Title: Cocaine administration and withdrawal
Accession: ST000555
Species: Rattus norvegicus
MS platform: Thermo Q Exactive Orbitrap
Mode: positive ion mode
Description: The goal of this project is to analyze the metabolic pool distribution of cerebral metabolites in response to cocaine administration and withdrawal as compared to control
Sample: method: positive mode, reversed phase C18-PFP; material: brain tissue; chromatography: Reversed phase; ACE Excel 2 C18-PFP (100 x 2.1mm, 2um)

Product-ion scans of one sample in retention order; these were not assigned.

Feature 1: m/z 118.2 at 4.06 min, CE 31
72.1	100

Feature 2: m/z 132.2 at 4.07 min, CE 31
86.1	100

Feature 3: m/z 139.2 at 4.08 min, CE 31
69.1	100
83.1	12
95.1	7
97.1	4
107.1	3
121.1	38
139.1	5

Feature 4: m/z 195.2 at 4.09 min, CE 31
133.3	5
134.2	100
135.1	21

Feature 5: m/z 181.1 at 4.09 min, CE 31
133.1	55
134.1	100
135.1	24
149.0	27
162.0	5
163.1	7

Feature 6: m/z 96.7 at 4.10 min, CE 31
55.2	47
67.1	11
69.2	81
79.1	100
82.0	3

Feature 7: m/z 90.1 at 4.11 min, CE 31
61.3	41
62.1	76
72.1	100
73.1	5
90.1	4

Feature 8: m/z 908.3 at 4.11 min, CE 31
538.1	22
541.4	7
579.2	5
636.8	14
693.4	5
707.1	17
738.6	23
756.1	7
794.9	18
795.5	6
834.6	47
835.3	5
839.5	8
840.5	100

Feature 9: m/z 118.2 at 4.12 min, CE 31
72.1	100

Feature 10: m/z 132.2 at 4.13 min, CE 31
86.1	100

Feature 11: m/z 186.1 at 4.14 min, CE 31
110.1	89
123.2	11
126.1	13
139.2	17
140.1	12
141.0	11
149.2	10
153.1	14
154.1	9
155.1	26
157.1	19
167.1	100
168.2	47
169.0	47

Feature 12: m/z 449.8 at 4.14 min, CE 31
404.4	6
438.3	100

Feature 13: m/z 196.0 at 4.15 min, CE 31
134.1	11
135.2	7
151.1	4
163.9	100
177.1	4
178.1	7

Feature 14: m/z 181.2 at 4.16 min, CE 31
132.3	4
133.2	60
134.1	100
135.1	24
149.1	25
162.0	5
163.1	6

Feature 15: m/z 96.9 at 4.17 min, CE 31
55.1	51
67.1	15
69.1	98
79.1	100
97.2	8

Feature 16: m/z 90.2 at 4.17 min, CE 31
58.3	5
59.7	4
61.0	12
62.0	74
72.1	100

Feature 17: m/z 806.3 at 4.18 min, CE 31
577.9	11
579.2	5
631.4	19
634.5	13
707.2	7
724.4	9
725.1	8
744.5	5
752.6	5
756.1	4
761.4	4
762.3	100
763.5	7
766.6	4

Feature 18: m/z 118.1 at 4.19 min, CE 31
72.1	100

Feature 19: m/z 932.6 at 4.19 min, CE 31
537.9	16
538.5	5
579.2	5
636.8	20
637.5	12
660.1	3
707.2	20
738.6	54
759.3	6
795.1	14
853.0	3
858.6	49
859.5	5
864.6	100

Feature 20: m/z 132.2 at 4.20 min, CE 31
86.1	100

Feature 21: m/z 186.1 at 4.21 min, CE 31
86.2	39
110.1	85
111.2	15
112.1	24
123.2	20
126.2	15
139.1	16
149.2	14
153.1	18
157.0	27
167.1	100
168.2	60
169.0	96
170.0	13

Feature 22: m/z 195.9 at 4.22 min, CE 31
134.2	8
135.2	6
149.1	4
151.1	11
154.1	4
163.2	25
164.0	100
167.1	4
177.1	13
178.1	10
179.1	4

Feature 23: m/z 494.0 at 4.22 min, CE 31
320.6	3
482.3	100

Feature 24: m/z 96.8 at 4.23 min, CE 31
55.0	50
57.1	3
67.1	16
69.2	98
79.0	100
97.0	28

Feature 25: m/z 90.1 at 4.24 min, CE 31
61.1	10
62.0	89
72.1	100

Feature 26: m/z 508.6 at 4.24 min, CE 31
251.5	3
320.5	4
335.1	3
497.0	100

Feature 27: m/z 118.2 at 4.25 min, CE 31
72.1	100

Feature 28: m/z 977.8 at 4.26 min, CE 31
849.4	28
884.0	27
885.6	29
910.7	38
921.6	35
932.5	58
933.6	58
945.9	36
949.2	27
950.8	38
955.9	41
959.0	100
961.7	44
964.2	91

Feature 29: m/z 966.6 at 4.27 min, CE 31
501.2	3
557.8	4
806.6	3
826.5	9
870.4	3
882.8	26
883.5	10
884.9	14
916.7	22
922.6	100
934.5	6
935.7	4

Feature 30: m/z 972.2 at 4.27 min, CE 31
501.1	16
889.5	38
890.3	34
891.6	19
904.0	12
916.0	15
921.0	21
927.5	100
928.2	44
935.6	19
936.3	13
939.2	13
953.2	19
957.1	22

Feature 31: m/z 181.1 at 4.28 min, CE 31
95.2	13
107.1	17
121.1	10
123.1	6
133.2	36
134.1	60
135.1	100
136.1	5
139.2	12
145.1	15
149.1	31
162.2	5
163.1	79
164.2	4

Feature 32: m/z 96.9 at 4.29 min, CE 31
55.1	37
69.1	73
79.1	100
88.1	4
97.1	3

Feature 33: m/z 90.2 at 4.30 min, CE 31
60.3	6
61.0	4
61.8	84
72.1	100
90.2	5

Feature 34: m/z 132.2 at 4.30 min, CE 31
86.1	100

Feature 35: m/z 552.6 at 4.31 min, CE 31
221.2	6
229.5	5
243.1	4
251.6	7
273.4	6
291.2	6
305.8	7
320.5	6
335.2	8
349.7	6
364.4	6
517.4	6
532.1	6
541.0	100

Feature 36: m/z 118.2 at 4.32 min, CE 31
72.1	100

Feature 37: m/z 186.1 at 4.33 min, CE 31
110.1	67
123.2	24
126.1	10
139.1	17
140.1	10
149.1	8
151.2	13
153.1	9
154.0	11
157.1	14
167.1	86
168.2	48
169.0	100
170.1	10

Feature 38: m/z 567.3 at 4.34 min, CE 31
221.1	9
229.6	7
251.7	7
273.6	7
295.3	8
305.8	9
320.6	9
335.1	8
349.8	6
364.4	5
379.2	6
532.1	6
546.6	6
555.7	100

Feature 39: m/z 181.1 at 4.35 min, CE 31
132.3	4
133.2	61
134.2	100
135.1	24
149.0	24
162.1	5
163.0	9

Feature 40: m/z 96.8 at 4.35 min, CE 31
55.1	95
67.2	8
68.0	5
69.1	100
79.2	93
97.0	6

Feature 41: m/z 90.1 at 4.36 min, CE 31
58.1	9
60.6	14
61.8	83
72.1	100
90.0	5

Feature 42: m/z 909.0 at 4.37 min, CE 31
507.2	7
542.4	8
563.8	4
573.0	4
725.2	4
777.2	4
790.9	32
821.6	5
827.4	10
841.6	5
842.8	4
859.1	27
865.0	100
890.0	13

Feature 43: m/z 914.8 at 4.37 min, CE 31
669.6	21
758.1	29
813.8	30
832.3	21
869.4	30
870.4	100
879.9	22
880.9	22
887.8	20
895.7	100
897.0	60
899.0	45
900.1	66
913.2	99

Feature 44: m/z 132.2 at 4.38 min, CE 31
86.1	100

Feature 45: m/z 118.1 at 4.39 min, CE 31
72.1	100

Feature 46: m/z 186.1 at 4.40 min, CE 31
110.2	87
123.2	16
126.1	14
139.1	18
140.1	13
141.0	11
149.1	12
153.1	25
154.1	16
157.1	25
158.1	27
167.0	100
168.2	51
169.0	92

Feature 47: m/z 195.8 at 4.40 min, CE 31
151.1	9
163.3	15
164.0	100
177.1	7
178.1	10

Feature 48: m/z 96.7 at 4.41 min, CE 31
55.1	100
67.2	14
69.2	97
79.1	71
87.6	5
97.1	4

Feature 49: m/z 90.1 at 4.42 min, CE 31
57.7	3
61.0	15
62.0	86
72.0	100

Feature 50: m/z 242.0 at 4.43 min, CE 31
225.1	100

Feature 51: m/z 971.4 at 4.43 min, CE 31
542.4	4
558.0	10
813.6	3
833.5	9
881.0	4
883.5	4
888.4	4
889.9	69
890.9	6
921.2	19
922.0	6
926.8	17
927.4	100
934.4	9

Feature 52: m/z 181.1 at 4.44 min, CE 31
132.3	4
133.2	61
134.1	100
135.1	27
148.9	18
162.1	5
163.1	9

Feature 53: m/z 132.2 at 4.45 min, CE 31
86.2	100

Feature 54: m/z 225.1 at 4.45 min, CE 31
119.2	7
133.1	100
134.1	8
161.1	44
162.2	5
165.1	9
174.1	21
179.2	4
189.1	6
207.1	53
208.2	5

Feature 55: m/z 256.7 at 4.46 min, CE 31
199.0	41
209.9	32
211.1	50
212.1	16
213.0	31
224.0	59
224.9	83
226.3	23
226.9	43
228.1	30
229.2	33
238.1	75
239.1	100
242.8	40

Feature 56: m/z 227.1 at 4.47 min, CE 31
119.1	7
120.2	7
133.2	81
134.2	100
135.2	5
161.1	26
162.2	57
166.1	11
167.1	5
174.2	12
175.1	27
190.1	8
208.1	70
209.1	52

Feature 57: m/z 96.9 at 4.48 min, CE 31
55.1	58
67.2	10
68.0	7
69.2	100
79.0	31
97.2	9

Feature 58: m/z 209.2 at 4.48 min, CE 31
133.3	13
134.1	100
135.1	26

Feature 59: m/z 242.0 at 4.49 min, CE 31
225.1	100

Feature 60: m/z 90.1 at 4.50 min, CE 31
57.0	4
58.2	5
61.0	13
61.9	65
72.1	100

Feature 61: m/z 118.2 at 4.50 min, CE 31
72.2	100

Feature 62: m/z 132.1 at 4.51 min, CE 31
86.2	100

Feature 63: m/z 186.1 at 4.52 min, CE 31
110.1	90
123.2	18
126.1	17
139.1	17
140.1	18
141.0	15
143.1	12
149.1	11
153.1	16
154.1	14
157.1	25
167.1	100
168.1	41
169.0	95

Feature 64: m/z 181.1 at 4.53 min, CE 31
133.1	59
134.1	100
135.1	24
149.1	19
162.0	4
163.1	9

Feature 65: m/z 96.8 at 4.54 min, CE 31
55.2	94
67.1	8
69.1	100
79.2	73
97.2	10

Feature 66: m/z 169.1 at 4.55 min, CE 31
107.2	5
109.1	4
123.1	13
136.9	100
140.3	3
141.1	24
150.1	86
151.1	91
152.2	4

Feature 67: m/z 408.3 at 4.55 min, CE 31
173.1	25
253.2	8
271.2	4
288.2	17
289.3	5
306.2	42
307.3	7
316.2	15
334.2	11
345.2	8
362.3	100
363.3	18
390.2	3

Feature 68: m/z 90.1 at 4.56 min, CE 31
57.1	8
60.3	8
61.5	38
62.1	75
72.1	100
73.1	5

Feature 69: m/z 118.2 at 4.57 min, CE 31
72.1	100

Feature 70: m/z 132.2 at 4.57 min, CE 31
86.1	100

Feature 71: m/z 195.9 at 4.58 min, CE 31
151.1	13
154.2	3
163.2	15
164.0	100
177.2	7
178.1	9

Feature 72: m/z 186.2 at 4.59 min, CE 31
110.2	82
111.1	13
123.1	21
126.1	16
139.1	13
140.2	19
141.1	13
151.1	15
153.1	17
154.0	16
157.1	22
167.1	100
168.3	71
169.1	95

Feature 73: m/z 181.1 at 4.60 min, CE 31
133.2	59
134.1	100
135.1	24
149.0	21
162.0	4
163.1	8

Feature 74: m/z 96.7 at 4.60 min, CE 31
55.1	71
67.0	7
69.1	100
79.1	62
97.0	4

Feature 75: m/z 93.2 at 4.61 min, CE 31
57.0	31
61.2	49
65.0	8
75.1	100

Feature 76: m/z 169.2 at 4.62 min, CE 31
107.2	5
109.2	6
123.2	13
137.0	100
141.1	27
150.1	63
151.1	90
152.1	5
154.9	4

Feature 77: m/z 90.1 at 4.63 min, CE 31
61.4	34
62.1	50
72.1	100

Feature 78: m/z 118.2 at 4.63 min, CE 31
72.1	100

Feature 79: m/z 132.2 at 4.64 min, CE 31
86.2	100

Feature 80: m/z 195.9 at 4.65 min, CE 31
149.1	4
151.1	12
163.1	12
164.0	100
177.1	10
178.1	7

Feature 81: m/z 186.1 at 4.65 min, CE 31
110.1	79
111.1	12
123.2	19
126.2	11
139.1	17
140.2	13
149.2	12
153.1	17
154.0	12
157.0	19
167.1	100
168.1	45
169.0	80
170.1	14

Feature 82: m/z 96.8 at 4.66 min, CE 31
55.1	58
67.2	13
69.2	100
79.2	96
88.0	6
97.1	13

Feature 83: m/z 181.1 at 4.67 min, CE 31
132.3	4
133.2	57
134.2	100
135.1	23
149.0	22
162.0	4
163.2	6

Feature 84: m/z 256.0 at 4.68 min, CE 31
239.1	100

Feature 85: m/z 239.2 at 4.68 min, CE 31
133.2	22
147.2	100
148.2	6
175.2	96
176.2	7
188.1	6
221.1	19

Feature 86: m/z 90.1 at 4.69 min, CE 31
57.2	5
58.1	3
59.4	4
61.3	38
62.1	76
72.1	100
73.3	3
90.2	3

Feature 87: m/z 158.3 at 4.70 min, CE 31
57.2	4
102.1	100
103.2	6
116.2	6

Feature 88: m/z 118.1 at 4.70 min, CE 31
72.2	100

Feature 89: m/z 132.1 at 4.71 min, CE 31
86.1	100

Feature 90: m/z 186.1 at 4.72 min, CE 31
110.2	68
111.2	9
123.2	8
126.1	14
139.2	22
140.2	9
149.1	15
153.0	14
154.1	8
157.1	23
167.1	100
168.1	27
169.0	46
170.0	8

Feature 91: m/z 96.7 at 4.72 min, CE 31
55.2	92
66.9	13
69.2	98
79.1	100
97.1	14
